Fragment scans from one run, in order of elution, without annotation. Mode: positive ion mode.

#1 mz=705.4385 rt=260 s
705.438, 100 | 703.389, 10 | 703.430, 7 | 703.329, 6 | 703.872, 5 |
702.381, 4 | 199.132, 4 | 265.165, 4 | 431.207, 3 | 165.090, 3 |
685.345, 3 | 702.864, 3 | 702.472, 3 | 688.394, 3 | 699.323, 3 |
287.178, 3 | 694.520, 3 | 145.085, 3 | 181.052, 3 | 339.251, 3 |
443.274, 3 | 239.159, 2

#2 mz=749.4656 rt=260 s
749.466, 100 | 747.408, 12 | 746.910, 11 | 747.467, 10 | 746.408, 7 |
747.924, 5 | 730.477, 5 | 197.118, 5 | 184.073, 5 | 731.409, 5 |
375.218, 4 | 469.274, 4 | 175.074, 4 | 323.184, 4 | 199.137, 4 |
125.095, 3 | 191.113, 3 | 435.283, 3 | 200.136, 3 | 239.148, 3 |
480.764, 3 | 351.210, 3

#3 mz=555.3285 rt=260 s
555.323, 100 | 552.322, 26 | 552.821, 24 | 553.326, 23 | 199.129, 14 |
184.073, 13 | 464.265, 13 | 321.172, 12 | 289.149, 9 | 537.299, 9 |
253.177, 8 | 133.088, 8 | 251.119, 8 | 321.238, 8 | 405.216, 8 |
493.298, 8 | 523.277, 8 | 195.103, 7 | 233.077, 7 | 487.308, 7 |
149.094, 7 | 553.821, 7

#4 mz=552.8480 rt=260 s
551.316, 100 | 184.073, 98 | 199.132, 43 | 519.339, 37 | 135.085, 31 |
227.129, 27 | 518.304, 26 | 99.046, 25 | 321.202, 25 | 550.385, 24 |
147.118, 24 | 550.343, 23 | 277.212, 22 | 289.103, 22 | 537.312, 21 |
549.381, 21 | 139.110, 20 | 249.152, 20 | 285.163, 20 | 324.173, 20 |
200.135, 19 | 549.310, 19

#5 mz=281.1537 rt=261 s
281.155, 100 | 211.076, 74 | 225.089, 35 | 213.092, 12 | 199.071, 12 |
197.060, 12 | 183.078, 11 | 159.081, 8 | 207.078, 8 | 165.067, 7 |
185.095, 7 | 178.075, 6 | 264.123, 6 | 227.037, 6 | 247.140, 5 |
153.059, 5 | 152.068, 5 | 158.113, 5 | 212.070, 5 | 195.083, 5 |
217.095, 5 | 225.058, 4

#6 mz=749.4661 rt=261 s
749.467, 100 | 747.429, 12 | 746.406, 7 | 421.222, 6 | 746.442, 5 |
184.075, 5 | 423.230, 5 | 227.137, 5 | 367.209, 5 | 455.186, 4 |
439.238, 4 | 449.182, 4 | 151.071, 4 | 351.226, 4 | 745.450, 4 |
519.261, 4 | 563.126, 4 | 83.050, 4 | 320.162, 4 | 397.172, 4 |
427.258, 4 | 277.217, 4

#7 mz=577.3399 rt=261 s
577.336, 100 | 575.327, 37 | 574.332, 34 | 574.829, 18 | 199.137, 15 |
89.058, 13 | 239.164, 12 | 177.092, 9 | 521.303, 9 | 277.208, 8 |
215.130, 7 | 221.115, 7 | 561.333, 7 | 312.186, 7 | 417.209, 7 |
321.246, 6 | 125.097, 6 | 294.161, 6 | 403.203, 6 | 478.271, 6 |
321.167, 6 | 548.835, 6

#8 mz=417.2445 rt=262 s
417.246, 100 | 173.079, 6 | 379.203, 5 | 209.134, 5 | 93.069, 4 |
109.100, 4 | 178.141, 4 | 179.036, 4 | 353.114, 4 | 415.222, 4 |
116.039, 4 | 399.190, 4 | 267.172, 3 | 217.082, 3 | 370.244, 3 |
373.221, 3 | 412.851, 3 | 415.183, 3 | 211.098, 3 | 383.245, 3 |
260.141, 3 | 332.176, 3

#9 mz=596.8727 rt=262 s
281.155, 100 | 595.349, 55 | 282.156, 42 | 211.074, 39 | 595.309, 38 |
594.336, 27 | 199.134, 24 | 239.166, 23 | 199.073, 20 | 133.083, 17 |
593.329, 17 | 203.146, 14 | 147.082, 14 | 263.076, 14 | 505.788, 14 |
225.085, 13 | 249.146, 13 | 537.794, 13 | 109.101, 12 | 594.113, 12 |
575.331, 12 | 207.055, 11

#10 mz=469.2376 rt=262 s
469.244, 100 | 467.232, 28 | 466.252, 27 | 467.251, 27 | 318.148, 24 |
243.152, 16 | 183.088, 14 | 466.289, 14 | 99.048, 14 | 184.058, 13 |
209.114, 12 | 385.227, 12 | 89.056, 11 | 125.094, 11 | 453.277, 11 |
171.103, 11 | 433.249, 10 | 359.193, 10 | 146.827, 10 | 137.095, 9 |
161.069, 9 | 211.067, 9

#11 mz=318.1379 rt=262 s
318.136, 100 | 211.079, 21 | 113.062, 14 | 280.169, 14 | 281.147, 13 |
160.992, 12 | 273.033, 11 | 149.061, 11 | 180.055, 11 | 282.170, 11 |
299.128, 11 | 283.093, 10 | 235.010, 9 | 121.100, 9 | 134.068, 9 |
197.132, 9 | 229.167, 9 | 254.024, 8 | 263.147, 8 | 284.039, 8 |
143.070, 8 | 150.094, 8

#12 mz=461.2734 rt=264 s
461.272, 100 | 459.261, 14 | 459.238, 11 | 183.098, 8 | 253.081, 7 |
337.215, 7 | 151.068, 6 | 139.108, 6 | 143.105, 6 | 155.103, 6 |
181.138, 5 | 213.046, 5 | 338.236, 5 | 441.252, 5 | 125.096, 5 |
241.144, 5 | 255.178, 5 | 310.176, 5 | 415.278, 4 | 172.077, 4 |
295.125, 4 | 374.184, 4

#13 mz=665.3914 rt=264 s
665.391, 100 | 663.407, 38 | 663.348, 30 | 662.380, 28 | 662.896, 14 |
199.132, 12 | 277.215, 11 | 663.837, 10 | 133.081, 9 | 187.141, 9 |
109.099, 8 | 421.202, 8 | 82.037, 7 | 343.205, 7 | 308.107, 7 |
409.271, 7 | 491.278, 7 | 339.270, 7 | 381.195, 7 | 576.338, 7 |
636.397, 7 | 227.127, 7

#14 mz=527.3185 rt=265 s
527.315, 100 | 525.300, 19 | 525.268, 17 | 215.126, 15 | 371.208, 11 |
259.157, 8 | 125.091, 7 | 126.101, 7 | 177.091, 6 | 229.079, 6 |
327.188, 6 | 359.691, 6 | 389.719, 6 | 509.242, 6 | 181.124, 5 |
83.048, 5 | 89.053, 5 | 251.170, 5 | 489.298, 5 | 525.815, 5 |
217.122, 5 | 95.081, 4

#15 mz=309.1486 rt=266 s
309.151, 100 | 162.067, 27 | 307.186, 23 | 147.044, 19 | 247.175, 18 |
137.059, 17 | 105.070, 15 | 107.048, 14 | 211.145, 13 | 163.070, 12 |
207.137, 11 | 210.144, 11 | 291.192, 11 | 133.074, 10 | 185.095, 10 |
91.048, 10 | 205.096, 10 | 218.166, 10 | 126.043, 9 | 145.067, 9 |
176.199, 9 | 239.177, 9

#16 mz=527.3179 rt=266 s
527.318, 100 | 525.299, 28 | 125.094, 13 | 341.304, 9 | 127.084, 9 |
167.102, 9 | 215.131, 8 | 507.300, 8 | 221.115, 8 | 89.060, 8 |
491.260, 8 | 242.149, 7 | 508.772, 7 | 175.068, 7 | 207.099, 7 |
228.131, 7 | 133.085, 7 | 247.114, 7 | 524.252, 7 | 524.319, 7 |
251.167, 7 | 139.115, 7

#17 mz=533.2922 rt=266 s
533.297, 100 | 531.290, 27 | 531.251, 22 | 530.282, 17 | 531.332, 17 |
187.133, 16 | 133.081, 12 | 513.287, 10 | 530.792, 10 | 171.098, 9 |
210.117, 9 | 429.253, 8 | 239.149, 8 | 349.194, 8 | 153.128, 8 |
530.342, 8 | 349.162, 8 | 135.115, 8 | 177.116, 7 | 303.182, 7 |
413.233, 7 | 125.095, 7

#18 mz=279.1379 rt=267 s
279.138, 100 | 131.048, 36 | 132.057, 32 | 107.047, 18 | 199.073, 11 |
237.095, 11 | 133.065, 10 | 173.102, 8 | 147.079, 7 | 103.055, 5 |
228.126, 5 | 133.045, 5 | 195.083, 5 | 95.088, 5 | 179.101, 4 |
213.111, 4 | 219.082, 4 | 225.087, 4 | 132.924, 4 | 193.052, 4 |
129.067, 4 | 239.104, 4

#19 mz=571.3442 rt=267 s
571.346, 100 | 569.303, 19 | 568.302, 11 | 569.253, 10 | 245.142, 10 |
239.166, 8 | 415.207, 8 | 155.108, 7 | 215.129, 6 | 133.089, 6 |
568.830, 6 | 568.358, 5 | 471.267, 5 | 261.092, 5 | 538.309, 5 |
111.080, 5 | 187.129, 5 | 177.115, 5 | 216.136, 5 | 325.170, 5 |
557.367, 5 | 125.094, 5

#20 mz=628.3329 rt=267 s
625.327, 100 | 201.114, 44 | 245.138, 29 | 215.127, 27 | 133.087, 23 |
220.123, 23 | 227.129, 23 | 617.341, 22 | 255.154, 22 | 626.304, 22 |
171.101, 20 | 403.217, 19 | 626.339, 19 | 281.169, 16 | 433.229, 16 |
591.370, 16 | 625.034, 15 | 608.335, 15 | 467.187, 14 | 589.332, 14 |
625.860, 14 | 199.135, 13

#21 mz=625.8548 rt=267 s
623.033, 100 | 622.031, 87 | 540.010, 18 | 624.034, 16 | 289.944, 9 |
541.009, 9 | 227.924, 8 | 246.922, 8 | 290.927, 7 | 393.977, 7 |
477.994, 7 | 331.954, 7 | 212.915, 6 | 267.940, 6 | 243.939, 6 |
329.955, 6 | 247.931, 6 | 245.934, 5 | 558.024, 5 | 287.948, 5 |
269.936, 4 | 215.128, 4

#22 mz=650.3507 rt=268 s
650.349, 100 | 647.871, 29 | 215.127, 22 | 647.337, 21 | 648.363, 20 |
89.059, 16 | 201.115, 12 | 648.839, 11 | 216.133, 11 | 647.232, 9 |
639.346, 8 | 611.363, 7 | 271.154, 7 | 181.053, 7 | 383.203, 7 |
350.195, 6 | 377.189, 6 | 459.286, 6 | 227.125, 6 | 235.197, 6 |
633.394, 6 | 197.111, 6

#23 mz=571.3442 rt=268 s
571.342, 100 | 569.260, 32 | 569.319, 31 | 187.128, 15 | 251.124, 14 |
568.348, 11 | 89.056, 11 | 568.293, 9 | 391.223, 9 | 555.308, 9 |
107.083, 8 | 201.123, 7 | 266.183, 7 | 227.129, 7 | 415.228, 7 |
263.093, 6 | 551.325, 6 | 375.188, 6 | 457.246, 6 | 193.083, 6 |
235.171, 6 | 294.158, 6

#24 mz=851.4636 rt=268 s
851.465, 100 | 421.250, 9 | 848.506, 8 | 849.486, 8 | 847.494, 8 |
199.061, 7 | 351.188, 7 | 849.438, 6 | 521.294, 6 | 342.656, 5 |
391.201, 5 | 481.224, 5 | 317.189, 5 | 514.675, 5 | 170.132, 5 |
151.048, 5 | 271.140, 5 | 676.393, 5 | 230.113, 5 | 275.153, 5 |
281.101, 5 | 455.268, 5

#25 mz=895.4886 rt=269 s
895.489, 100 | 893.473, 7 | 891.531, 6 | 892.535, 5 | 893.536, 5 |
215.128, 5 | 891.450, 4 | 892.455, 4 | 137.059, 4 | 327.160, 3 |
893.337, 3 | 473.247, 3 | 591.383, 3 | 111.083, 3 | 569.259, 3 |
882.490, 3 | 875.522, 3 | 612.402, 3 | 405.277, 3 | 355.117, 3 |
195.075, 2 | 407.269, 2

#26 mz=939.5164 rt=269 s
939.518, 100 | 937.484, 6 | 935.545, 5 | 936.582, 4 | 215.130, 4 |
542.248, 4 | 351.188, 3 | 660.331, 2 | 245.074, 2 | 343.021, 2 |
656.339, 2 | 438.255, 2 | 516.286, 2 | 579.281, 2 | 737.876, 2 |
936.467, 2 | 936.411, 2 | 292.136, 2 | 610.317, 2 | 89.056, 2 |
123.050, 2 | 461.255, 2

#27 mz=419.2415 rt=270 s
419.241, 100 | 399.237, 27 | 417.264, 21 | 417.221, 14 | 400.234, 14 |
227.125, 12 | 229.145, 11 | 211.129, 9 | 81.067, 7 | 135.078, 7 |
263.088, 7 | 364.225, 7 | 333.175, 6 | 257.966, 6 | 323.190, 6 |
188.145, 6 | 179.109, 5 | 184.132, 5 | 245.142, 5 | 321.188, 5 |
361.214, 5 | 127.076, 5

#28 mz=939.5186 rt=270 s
939.518, 100 | 935.570, 8 | 937.518, 5 | 936.582, 4 | 936.500, 4 |
169.121, 3 | 936.448, 3 | 215.127, 3 | 573.260, 3 | 935.520, 3 |
935.452, 2 | 519.254, 2 | 289.177, 2 | 365.162, 2 | 229.136, 2 |
800.043, 2 | 83.084, 2 | 906.539, 2 | 125.101, 2 | 407.268, 2 |
517.313, 2 | 553.219, 2

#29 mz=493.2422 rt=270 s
493.243, 100 | 491.257, 18 | 249.108, 12 | 477.321, 11 | 473.365, 11 |
307.187, 10 | 125.093, 9 | 215.151, 9 | 197.103, 8 | 211.091, 8 |
130.064, 7 | 307.105, 7 | 459.287, 7 | 490.286, 7 | 323.142, 7 |
401.218, 7 | 160.121, 7 | 482.288, 7 | 223.062, 6 | 303.136, 6 |
459.202, 6 | 235.139, 6

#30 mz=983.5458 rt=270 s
983.540, 100 | 215.126, 11 | 979.604, 5 | 259.157, 4 | 981.567, 3 |
981.630, 3 | 981.464, 3 | 216.129, 2 | 389.218, 2 | 348.201, 2 |
125.059, 2 | 722.356, 2 | 979.526, 2 | 980.515, 2 | 980.622, 2 |
311.138, 2 | 307.189, 2 | 594.364, 2 | 409.156, 2 | 451.183, 2 |
694.360, 2 | 481.282, 2

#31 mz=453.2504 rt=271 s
451.263, 100 | 209.114, 40 | 267.171, 18 | 183.096, 18 | 165.127, 17 |
427.272, 17 | 123.077, 16 | 335.186, 15 | 215.131, 15 | 227.124, 14 |
451.312, 14 | 289.109, 14 | 445.218, 13 | 156.114, 13 | 435.175, 13 |
135.118, 11 | 183.138, 11 | 161.113, 11 | 133.104, 11 | 242.056, 11 |
297.106, 10 | 432.713, 10

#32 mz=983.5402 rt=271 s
983.544, 100 | 979.591, 9 | 215.127, 6 | 981.555, 5 | 979.509, 4 |
303.176, 3 | 980.604, 3 | 529.347, 3 | 137.060, 3 | 530.364, 2 |
201.115, 2 | 921.572, 2 | 117.092, 2 | 299.119, 2 | 470.758, 2 |
830.817, 2 | 563.273, 2 | 299.183, 2 | 561.298, 2 | 658.324, 2 |
222.146, 2 | 351.151, 2

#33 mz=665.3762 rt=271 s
665.371, 100 | 663.380, 55 | 215.127, 32 | 662.364, 24 | 89.057, 18 |
177.114, 17 | 663.861, 17 | 662.883, 16 | 645.369, 15 | 347.200, 15 |
349.199, 12 | 662.451, 12 | 163.073, 12 | 237.131, 11 | 270.137, 10 |
471.186, 9 | 303.159, 9 | 403.174, 9 | 419.247, 9 | 646.386, 9 |
187.132, 8 | 303.188, 8

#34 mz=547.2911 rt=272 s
547.291, 100 | 215.129, 33 | 544.284, 30 | 545.309, 24 | 544.793, 14 |
125.093, 13 | 171.101, 9 | 189.111, 9 | 133.087, 9 | 227.126, 8 |
360.180, 7 | 527.793, 7 | 474.262, 6 | 518.286, 6 | 335.189, 6 |
442.248, 6 | 281.140, 6 | 259.155, 6 | 527.317, 5 | 529.311, 5 |
171.140, 5 | 216.144, 5

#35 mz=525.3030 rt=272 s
215.127, 100 | 523.279, 90 | 522.268, 73 | 522.763, 55 | 133.086, 36 |
171.099, 34 | 123.120, 32 | 325.170, 32 | 151.111, 32 | 433.215, 31 |
303.181, 30 | 127.077, 29 | 125.095, 23 | 177.128, 23 | 189.111, 23 |
141.089, 22 | 87.043, 22 | 109.100, 22 | 155.105, 22 | 183.116, 22 |
453.244, 21 | 469.281, 21

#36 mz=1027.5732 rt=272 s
1027.571, 100 | 1023.618, 11 | 215.130, 7 | 1024.623, 4 | 1025.560, 4 |
1023.571, 4 | 1025.657, 3 | 184.072, 3 | 1024.521, 3 | 324.125, 2 |
839.465, 2 | 577.289, 2 | 632.330, 2 | 110.066, 2 | 191.073, 2 |
436.207, 2 | 487.268, 2 | 366.151, 2 | 549.328, 2 | 899.358, 2 |
268.122, 2 | 487.124, 2

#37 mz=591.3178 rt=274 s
591.315, 100 | 215.129, 37 | 588.310, 19 | 589.299, 18 | 588.835, 12 |
588.816, 11 | 171.100, 10 | 571.313, 8 | 518.290, 7 | 216.132, 7 |
125.096, 6 | 133.084, 6 | 197.118, 6 | 89.060, 6 | 259.154, 6 |
189.117, 6 | 572.321, 5 | 347.184, 5 | 222.119, 5 | 589.374, 5 |
588.383, 5 | 97.098, 4

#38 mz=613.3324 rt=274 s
613.330, 100 | 215.128, 49 | 610.322, 22 | 611.340, 20 | 610.834, 14 |
593.317, 7 | 593.842, 6 | 177.108, 6 | 133.089, 5 | 171.102, 5 |
216.126, 4 | 611.821, 3 | 391.235, 3 | 89.058, 3 | 125.096, 3 |
596.359, 3 | 389.224, 3 | 602.841, 3 | 206.125, 3 | 508.283, 3 |
534.288, 3 | 227.126, 3

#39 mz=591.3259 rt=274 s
591.318, 100 | 215.126, 63 | 589.334, 17 | 125.094, 16 | 216.128, 14 |
588.315, 11 | 199.133, 11 | 259.154, 10 | 588.837, 10 | 133.084, 10 |
171.102, 9 | 177.113, 9 | 189.110, 9 | 571.316, 7 | 97.099, 6 |
121.075, 6 | 139.077, 6 | 589.825, 5 | 323.189, 5 | 580.310, 5 |
516.300, 5 | 197.135, 4

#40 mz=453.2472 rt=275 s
453.247, 100 | 451.264, 29 | 451.229, 10 | 161.101, 5 | 230.132, 5 |
385.104, 5 | 284.126, 4 | 143.072, 4 | 351.224, 4 | 378.014, 4 |
123.081, 4 | 444.262, 4 | 199.067, 4 | 373.012, 4 | 304.697, 4 |
389.248, 4 | 445.737, 4 | 450.246, 4 | 266.145, 4 | 197.132, 3 |
223.089, 3 | 82.069, 3

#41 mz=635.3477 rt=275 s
635.346, 100 | 215.128, 32 | 633.364, 24 | 632.336, 21 | 632.858, 18 |
632.849, 16 | 615.357, 10 | 133.085, 8 | 633.836, 7 | 216.130, 5 |
171.102, 5 | 562.313, 5 | 177.110, 5 | 259.157, 4 | 347.206, 4 |
303.174, 4 | 391.230, 3 | 87.043, 3 | 199.136, 3 | 213.112, 3 |
530.300, 3 | 615.850, 3

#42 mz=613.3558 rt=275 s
215.128, 100 | 610.323, 33 | 611.336, 30 | 610.851, 26 | 216.132, 22 |
121.074, 16 | 197.121, 13 | 97.100, 12 | 235.131, 10 | 125.096, 9 |
303.174, 9 | 391.233, 9 | 89.058, 8 | 593.339, 8 | 171.139, 8 |
593.837, 8 | 611.819, 8 | 133.089, 8 | 551.313, 7 | 601.316, 7 |
611.847, 7 | 145.087, 7

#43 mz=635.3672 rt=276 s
215.129, 100 | 633.366, 32 | 633.319, 21 | 125.096, 18 | 615.345, 16 |
133.086, 15 | 216.131, 15 | 475.255, 13 | 171.103, 13 | 632.339, 12 |
303.177, 12 | 233.074, 9 | 199.132, 9 | 493.258, 8 | 121.075, 8 |
135.088, 8 | 632.839, 8 | 632.908, 8 | 171.136, 7 | 227.124, 7 |
633.418, 7 | 259.154, 7

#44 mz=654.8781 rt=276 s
215.128, 100 | 654.875, 27 | 653.330, 25 | 651.345, 24 | 652.373, 19 |
303.181, 17 | 651.419, 16 | 121.075, 16 | 89.059, 14 | 216.132, 14 |
259.157, 14 | 652.883, 13 | 133.086, 13 | 652.330, 12 | 562.313, 11 |
331.157, 9 | 637.373, 9 | 398.218, 8 | 177.117, 8 | 97.098, 8 |
194.126, 8 | 516.297, 7

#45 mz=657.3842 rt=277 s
215.127, 100 | 655.382, 64 | 637.364, 24 | 654.348, 23 | 655.329, 22 |
654.834, 20 | 343.210, 17 | 125.098, 15 | 654.875, 15 | 155.103, 14 |
553.330, 14 | 289.137, 14 | 216.136, 13 | 227.123, 13 | 123.079, 12 |
321.246, 12 | 457.324, 12 | 626.370, 12 | 233.068, 12 | 89.061, 12 |
397.223, 12 | 644.850, 12

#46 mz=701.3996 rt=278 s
215.130, 100 | 699.407, 87 | 89.058, 51 | 698.903, 48 | 177.118, 32 |
699.364, 30 | 125.098, 28 | 172.083, 23 | 417.228, 18 | 184.071, 18 |
347.200, 18 | 698.337, 18 | 698.373, 17 | 699.873, 17 | 335.219, 17 |
681.399, 17 | 227.120, 16 | 199.131, 16 | 347.223, 16 | 499.304, 16 |
377.195, 15 | 346.181, 15

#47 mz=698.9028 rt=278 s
215.129, 100 | 697.387, 54 | 696.351, 33 | 698.911, 27 | 93.069, 24 |
697.323, 23 | 695.383, 21 | 696.879, 21 | 216.131, 19 | 383.158, 18 |
679.453, 18 | 371.205, 15 | 365.189, 15 | 347.209, 15 | 561.344, 15 |
681.365, 15 | 584.322, 14 | 683.914, 14 | 213.102, 14 | 334.205, 14 |
690.382, 14 | 125.091, 14

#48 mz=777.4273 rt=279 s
777.426, 100 | 775.409, 14 | 775.460, 14 | 774.422, 12 | 215.125, 10 |
433.259, 10 | 773.410, 9 | 255.161, 7 | 391.178, 7 | 450.267, 6 |
761.396, 6 | 229.145, 6 | 367.224, 6 | 201.090, 6 | 659.821, 6 |
445.214, 6 | 304.179, 6 | 309.177, 5 | 351.150, 5 | 586.648, 5 |
765.411, 5 | 773.898, 5

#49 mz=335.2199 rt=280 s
335.220, 100 | 333.169, 20 | 333.203, 18 | 171.137, 13 | 286.277, 12 |
273.067, 9 | 242.083, 9 | 279.231, 9 | 317.209, 9 | 150.064, 8 |
317.171, 7 | 290.138, 7 | 139.078, 6 | 95.045, 6 | 243.246, 6 |
311.008, 6 | 233.107, 6 | 282.022, 6 | 105.072, 5 | 123.117, 5 |
130.068, 5 | 184.084, 5

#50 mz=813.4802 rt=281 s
813.477, 100 | 811.437, 19 | 215.127, 16 | 810.452, 13 | 811.965, 12 |
403.225, 9 | 313.115, 9 | 497.261, 9 | 151.111, 8 | 810.395, 8 |
124.077, 7 | 799.478, 7 | 546.156, 7 | 617.777, 7 | 89.056, 6 |
810.930, 6 | 227.064, 6 | 225.122, 6 | 469.212, 6 | 811.907, 6 |
809.453, 6 | 322.228, 6

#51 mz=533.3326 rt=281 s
515.318, 100 | 373.228, 69 | 531.296, 64 | 518.323, 59 | 184.073, 52 |
531.257, 44 | 531.356, 33 | 387.238, 32 | 345.228, 32 | 171.099, 31 |
245.141, 26 | 260.180, 26 | 497.316, 26 | 199.136, 24 | 519.313, 23 |
135.079, 21 | 189.110, 20 | 359.247, 20 | 513.294, 20 | 343.177, 19 |
331.193, 18 | 346.200, 18

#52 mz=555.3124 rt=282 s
555.316, 100 | 553.261, 29 | 553.307, 25 | 553.352, 19 | 552.318, 15 |
215.134, 14 | 127.117, 13 | 199.133, 12 | 177.110, 12 | 233.155, 11 |
535.357, 11 | 277.167, 10 | 519.326, 10 | 399.192, 10 | 395.203, 10 |
209.114, 10 | 223.132, 9 | 367.227, 9 | 340.113, 9 | 120.092, 9 |
496.266, 9 | 125.091, 9

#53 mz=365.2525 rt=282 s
171.137, 100 | 363.216, 10 | 172.138, 9 | 133.102, 7 | 103.055, 6 |
325.116, 6 | 363.174, 6 | 161.085, 5 | 346.178, 5 | 127.110, 5 |
135.970, 5 | 263.099, 5 | 363.327, 5 | 121.101, 5 | 235.173, 5 |
263.164, 5 | 279.056, 5 | 306.257, 5 | 95.085, 5 | 315.169, 5 |
321.258, 5 | 344.160, 5

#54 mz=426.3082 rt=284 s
171.136, 100 | 426.314, 45 | 409.274, 27 | 423.238, 8 | 251.130, 6 |
424.307, 6 | 145.102, 6 | 151.076, 6 | 149.058, 5 | 263.200, 5 |
278.135, 5 | 217.050, 5 | 269.139, 5 | 314.176, 5 | 324.220, 5 |
134.069, 5 | 109.100, 5 | 121.112, 5 | 135.078, 5 | 172.152, 5 |
177.117, 5 | 215.165, 5

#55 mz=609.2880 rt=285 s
609.287, 100 | 607.310, 50 | 423.200, 23 | 333.203, 21 | 606.305, 21 |
606.345, 20 | 199.137, 17 | 215.131, 16 | 335.222, 15 | 573.362, 15 |
588.314, 14 | 240.068, 14 | 424.177, 14 | 321.243, 14 | 147.116, 13 |
605.819, 12 | 210.078, 12 | 363.212, 12 | 351.181, 11 | 555.314, 11 |
435.194, 11 | 507.308, 11

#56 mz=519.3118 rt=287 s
519.315, 100 | 517.316, 11 | 517.274, 11 | 516.283, 3 | 501.232, 3 |
501.342, 3 | 517.784, 3 | 215.126, 3 | 516.247, 3 | 245.135, 2 |
184.075, 2 | 173.143, 2 | 153.091, 2 | 273.189, 2 | 321.156, 2 |
461.272, 2 | 211.135, 2 | 225.125, 2 | 224.078, 2 | 185.115, 2 |
193.122, 2 | 324.705, 2

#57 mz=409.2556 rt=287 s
409.254, 100 | 407.239, 25 | 195.121, 17 | 83.083, 13 | 239.202, 11 |
183.112, 11 | 398.171, 9 | 217.005, 9 | 175.101, 9 | 369.020, 8 |
199.132, 8 | 257.046, 8 | 125.094, 8 | 311.206, 8 | 328.172, 8 |
122.067, 8 | 179.108, 8 | 238.114, 8 | 407.314, 8 | 218.118, 8 |
390.243, 7 | 237.122, 7

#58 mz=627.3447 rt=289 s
627.344, 100 | 624.034, 65 | 625.327, 59 | 199.132, 41 | 624.350, 27 |
171.138, 18 | 624.834, 16 | 215.128, 15 | 624.864, 15 | 625.017, 15 |
89.058, 11 | 201.118, 11 | 625.673, 10 | 83.083, 9 | 172.144, 9 |
304.180, 9 | 418.209, 9 | 283.092, 9 | 215.076, 9 | 327.194, 8 |
623.043, 8 | 114.085, 8

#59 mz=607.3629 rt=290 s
607.367, 100 | 605.326, 64 | 605.841, 42 | 133.087, 16 | 605.389, 15 |
604.358, 14 | 199.134, 13 | 215.128, 12 | 419.228, 9 | 223.074, 8 |
253.143, 8 | 125.095, 7 | 203.144, 7 | 171.101, 7 | 201.159, 7 |
265.112, 7 | 231.128, 6 | 151.072, 6 | 95.084, 6 | 109.099, 6 |
381.140, 6 | 604.483, 6

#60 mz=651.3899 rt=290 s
651.395, 100 | 649.357, 54 | 649.857, 31 | 171.138, 11 | 199.136, 11 |
648.402, 7 | 171.101, 7 | 648.352, 6 | 177.110, 6 | 647.360, 6 |
247.181, 5 | 642.895, 5 | 277.213, 5 | 367.214, 5 | 649.441, 5 |
508.277, 5 | 648.894, 5 | 383.296, 5 | 613.352, 5 | 173.121, 5 |
240.166, 4 | 291.146, 4

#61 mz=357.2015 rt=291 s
357.205, 100 | 355.275, 11 | 257.089, 10 | 162.103, 7 | 247.125, 7 |
229.064, 7 | 260.105, 7 | 108.078, 7 | 285.126, 7 | 233.239, 7 |
341.123, 7 | 125.094, 6 | 141.057, 6 | 177.129, 6 | 177.089, 6 |
119.038, 6 | 95.080, 6 | 348.722, 6 | 209.058, 5 | 111.119, 5 |
109.061, 5 | 102.090, 5

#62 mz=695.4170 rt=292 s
695.419, 100 | 693.384, 50 | 693.423, 43 | 692.404, 41 | 693.893, 25 |
692.880, 19 | 349.196, 18 | 215.124, 15 | 199.132, 15 | 211.098, 13 |
509.263, 12 | 247.169, 11 | 210.094, 10 | 489.264, 10 | 367.177, 10 |
675.416, 10 | 184.068, 10 | 209.115, 9 | 171.136, 9 | 369.247, 9 |
227.130, 9 | 487.248, 9

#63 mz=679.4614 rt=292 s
679.457, 100 | 677.359, 57 | 676.346, 29 | 677.899, 25 | 575.326, 17 |
89.057, 16 | 675.896, 16 | 475.257, 16 | 171.102, 15 | 215.129, 15 |
339.253, 15 | 659.883, 15 | 286.154, 14 | 323.257, 14 | 343.210, 14 |
131.070, 13 | 229.162, 13 | 184.069, 13 | 354.228, 13 | 392.238, 13 |
119.084, 12 | 259.163, 12
